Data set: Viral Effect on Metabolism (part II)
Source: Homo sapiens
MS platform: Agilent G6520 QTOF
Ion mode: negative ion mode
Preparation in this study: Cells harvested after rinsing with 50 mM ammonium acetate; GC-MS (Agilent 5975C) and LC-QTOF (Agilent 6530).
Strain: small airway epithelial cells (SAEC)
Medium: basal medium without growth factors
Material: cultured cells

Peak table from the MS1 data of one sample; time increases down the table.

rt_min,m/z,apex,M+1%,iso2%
33.04,165.020,2.0e3,-,-
33.06,195.039,1.3e3,-,-
33.06,388.133,1.2e3,-,-
33.08,287.101,1.2e3,-,-
33.11,312.988,1.7e3,-,-
33.11,196.999,1.4e3,-,-
33.12,269.246,1.5e3,-,-
33.16,344.993,1.6e3,-,-
33.19,176.983,1.4e3,-,-
33.22,261.059,2.0e3,-,-
33.22,263.101,1.4e3,-,-
33.24,448.262,1.4e3,-,-
33.26,311.167,1.4e3,-,-
33.26,706.993,1.2e3,-,-
33.27,318.147,1.4e3,-,-
33.27,316.061,1.1e3,-,-
33.36,263.043,2.6e3,-,-
33.36,341.030,1.8e3,-,-
33.39,352.855,1.1e3,-,-
33.41,204.911,1.5e3,-,-
33.41,344.997,1.3e3,-,-
33.47,365.260,1.2e3,-,-
33.47,195.041,1.2e3,-,-
33.49,383.123,1.2e3,-,-
33.49,119.137,1.2e3,-,-
33.52,248.051,1.9e3,-,-
33.52,473.284,1.1e3,-,-
33.56,289.121,1.2e3,-,-
33.56,254.023,1.2e3,-,-
33.57,258.922,1.4e3,-,-
33.57,235.044,1.2e3,-,-
33.59,345.089,2.2e3,-,-
33.61,280.985,3.2e3,-,-
33.62,196.997,1.6e3,-,-
33.67,156.952,1.4e3,-,-
33.69,372.110,1.3e3,-,-
33.72,423.097,1.2e3,-,-
33.72,461.295,1.1e3,-,-
33.74,344.995,1.6e3,-,-
33.74,365.249,1.1e3,-,-
33.76,311.169,1.9e3,-,-
33.76,339.200,1.6e3,-,-
33.76,242.174,1.3e3,-,-
33.76,727.990,1.2e3,-,-
33.81,287.101,1.5e3,-,-
33.82,347.013,1.3e3,-,-
33.86,344.990,1.4e3,-,-
33.87,194.985,1.4e3,-,-
33.87,276.050,1.4e3,-,-
33.94,383.119,1.3e3,-,-
33.94,263.099,1.3e3,-,-
33.96,365.258,1.2e3,-,-
33.96,418.249,1.2e3,-,-
33.96,369.099,1.2e3,-,-
33.97,257.045,1.4e3,-,-
33.97,119.137,1.2e3,-,-
34.01,318.147,1.6e3,-,-
34.02,230.990,3.2e3,-,-
34.02,277.054,1.1e3,-,-
34.07,334.144,1.5e3,-,-
34.11,248.053,2.0e3,-,-
34.12,365.263,1.4e3,-,-
34.14,291.099,1.6e3,-,-
34.14,235.046,1.3e3,-,-
34.14,316.063,1.2e3,-,-
34.16,430.974,1.8e3,-,-
34.24,287.102,1.5e3,-,-
34.24,196.997,1.4e3,-,-
34.27,230.989,3.3e3,-,-
34.27,337.238,1.8e3,-,-
34.29,262.073,1.8e3,-,-
34.29,258.920,1.3e3,-,-
34.32,276.053,1.2e3,-,-
34.34,307.012,2.2e3,-,-
34.41,116.999,1.3e3,-,-
34.42,291.098,1.7e3,-,-
34.44,366.054,1.4e3,-,-
34.44,254.023,1.3e3,-,-
34.47,289.074,1.2e3,-,-
34.49,311.169,1.4e3,-,-
34.49,257.050,1.3e3,-,-
34.49,156.950,1.2e3,-,-
34.56,183.006,1.6e3,-,-
34.56,344.991,1.6e3,-,-
34.57,265.028,1.2e3,-,-
34.61,345.092,1.9e3,-,-
34.61,287.100,1.4e3,-,-
34.61,156.950,1.3e3,-,-
34.62,195.042,1.2e3,-,-
34.67,341.027,1.7e3,-,-
34.71,271.021,2.1e3,-,-
34.76,287.097,1.5e3,-,-
34.81,287.102,1.5e3,-,-
34.81,235.045,1.2e3,-,-
34.86,210.925,1.4e3,-,-
34.92,307.010,2.1e3,-,-
